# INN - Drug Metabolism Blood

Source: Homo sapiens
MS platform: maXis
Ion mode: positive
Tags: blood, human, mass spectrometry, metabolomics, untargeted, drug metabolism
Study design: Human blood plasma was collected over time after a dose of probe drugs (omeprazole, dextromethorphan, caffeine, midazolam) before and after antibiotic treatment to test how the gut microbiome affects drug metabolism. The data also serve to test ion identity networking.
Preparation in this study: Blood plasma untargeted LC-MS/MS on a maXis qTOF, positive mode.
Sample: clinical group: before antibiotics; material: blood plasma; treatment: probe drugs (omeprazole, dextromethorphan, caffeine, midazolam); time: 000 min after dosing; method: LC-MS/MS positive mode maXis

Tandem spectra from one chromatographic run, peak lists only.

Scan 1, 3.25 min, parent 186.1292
163.113 100
181.128 29
127.087 22
145.103 22
186.130 21
89.045 14
162.945 14
129.092 12
75.024 11
79.019 10
145.010 10
162.985 10
94.042 9
169.103 9

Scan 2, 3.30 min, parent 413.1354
142.937 100
144.988 15
310.967 13
237.150 10
179.990 9
265.082 9
283.055 9
239.162 8
147.079 7
189.159 7
254.199 7
164.083 7
360.115 6
391.135 6

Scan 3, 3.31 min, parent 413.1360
142.938 100
266.973 9
271.037 8
147.116 7
171.110 7
385.302 7
90.975 7
339.217 7
378.231 7
308.782 6
160.948 6
343.893 5
143.087 5
365.118 5

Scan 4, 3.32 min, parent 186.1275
163.114 100
145.102 45
186.131 31
181.124 31
127.092 29
95.015 12
164.116 8
107.048 7
79.020 7
75.024 7
167.056 5

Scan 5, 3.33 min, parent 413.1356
142.936 100
413.135 22
144.928 10
228.085 10
236.926 10
145.085 8
200.969 8
411.123 8
393.209 7
253.187 7
272.912 7
236.961 6
278.906 6
266.880 6

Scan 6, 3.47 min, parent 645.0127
645.008 100
600.966 52
557.336 48
456.856 45
580.746 44
356.905 40
387.878 40
155.100 39
414.310 39
490.999 37
642.384 37
572.933 35
398.003 34
489.931 34

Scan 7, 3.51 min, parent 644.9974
490.211 100
116.921 98
360.860 95
564.791 95
437.201 79
544.002 76
545.151 76
436.073 69
83.016 67
585.158 64
261.991 60
553.818 57
140.992 52
439.177 50

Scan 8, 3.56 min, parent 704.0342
644.008 100
662.162 14
488.067 13
611.376 12
645.018 12
285.836 11
640.528 10
502.854 10
382.752 9
532.253 9
568.849 9
625.835 9
356.891 8
154.937 8

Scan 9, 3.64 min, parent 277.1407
277.139 100
252.098 16
192.931 9
194.928 9
201.046 9
187.098 8
230.954 6

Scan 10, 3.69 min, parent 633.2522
633.256 100
299.139 72
327.134 15
381.118 13
301.142 12
328.131 11
335.996 11
570.184 11
482.132 10
553.821 10
314.962 10
513.242 10
301.109 9
481.198 9

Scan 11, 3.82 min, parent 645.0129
645.014 100
419.854 74
367.127 66
357.268 60
616.984 57
199.021 53
278.892 53
453.202 51
90.975 50
562.723 49
558.718 47
585.209 47
601.152 46
608.223 46

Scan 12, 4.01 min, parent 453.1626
453.164 100
128.961 12
178.993 10
397.123 10
393.762 9
409.904 9
349.188 8
300.831 8
371.895 8
342.857 7
391.118 7
284.867 7
415.253 6
395.095 6

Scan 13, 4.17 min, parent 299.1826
299.184 100
253.169 11
93.072 7
277.160 6
279.231 5
178.895 5
143.104 4
254.175 4
154.884 4
272.010 4
297.204 3
211.081 3

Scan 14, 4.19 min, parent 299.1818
299.182 100
253.178 15
239.239 10
258.159 5
170.142 5
127.110 4
251.195 4
284.209 4
239.097 3

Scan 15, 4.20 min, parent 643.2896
643.289 100
573.941 41
169.102 37
411.078 32
627.279 32
463.221 30
392.890 29
552.045 28
286.995 27
385.267 27
527.087 27
350.959 26
405.122 26
461.179 25

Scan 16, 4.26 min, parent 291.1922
291.188 100
269.928 8
233.015 8
275.209 7
95.086 7
267.078 6
274.197 6
255.234 6
255.078 6

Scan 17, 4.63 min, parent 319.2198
319.224 100
150.935 10
311.165 9
234.152 8
286.967 7
317.210 7
160.984 5

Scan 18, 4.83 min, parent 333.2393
333.240 100
299.136 13
166.989 11
81.066 10
109.101 9
224.118 8
230.893 8
139.006 7
275.159 7
148.807 7
177.117 7
185.054 6
229.914 6

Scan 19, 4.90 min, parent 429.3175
429.316 100
254.156 12
250.805 11
310.304 11
174.878 10
375.316 9
427.371 9
426.247 8
412.344 7
413.283 7
359.204 6
381.331 5

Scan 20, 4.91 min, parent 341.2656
341.266 100
216.910 10
281.229 8
201.022 7
263.237 7
209.083 7
163.146 6
136.003 6
301.072 5

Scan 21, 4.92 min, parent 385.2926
385.289 100
227.139 16
128.954 14
235.866 12
309.274 12
369.260 11
298.285 10
266.209 9
342.342 9
258.117 8
231.131 7
258.907 7
286.938 7
343.125 7

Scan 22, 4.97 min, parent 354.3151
331.302 100
313.297 37
332.304 30
77.004 19
99.062 15
80.945 15
295.277 15
145.109 14
85.100 13
296.280 13
223.101 13
314.291 13
350.310 11
101.041 10

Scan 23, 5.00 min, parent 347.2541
347.254 100
165.169 11
345.230 9
116.948 9
161.132 9
155.986 8
83.022 8
101.071 7
308.862 5
213.003 5
131.972 4

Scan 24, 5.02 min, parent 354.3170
331.300 100
354.319 35
313.290 19
314.294 18
332.302 17
95.015 15
147.085 11
329.288 10
97.046 9
99.063 8
77.006 7
97.099 7
294.938 6
215.200 6

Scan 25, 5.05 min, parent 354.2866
331.303 100
349.311 29
113.078 20
313.294 20
101.039 13
332.309 12
145.103 11
335.295 10
314.296 10
117.074 9
147.083 9
93.040 9
333.302 8
89.039 8

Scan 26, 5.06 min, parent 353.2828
331.303 100
295.281 36
77.003 33
99.064 31
353.279 26
313.288 24
332.294 19
129.071 16
149.099 13
285.171 12
75.025 12
89.039 11
267.248 11
273.077 11

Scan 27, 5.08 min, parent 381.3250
381.330 100
145.041 13
127.030 9
192.920 9
323.253 9
379.295 9
345.261 8
263.003 8
379.115 8
253.212 7
82.941 7
363.318 7
324.134 6

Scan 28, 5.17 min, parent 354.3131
331.302 100
313.288 62
314.291 29
77.005 22
147.083 17
115.051 15
312.190 15
242.877 14
141.105 13
113.075 12
127.093 12
137.131 12
245.226 12
332.303 12

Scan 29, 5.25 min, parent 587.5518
587.558 100
585.408 16
557.126 15
586.046 12
258.812 12
344.224 12
441.332 12
200.947 11
391.181 11
542.340 11
336.918 10
517.364 10
365.210 10
208.886 10

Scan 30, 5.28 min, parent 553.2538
553.251 100
550.627 37
551.635 28
419.192 10
551.352 8
435.244 7
514.974 6
537.499 6
117.040 6
354.063 6
551.281 6
551.465 6
221.151 6
239.210 6
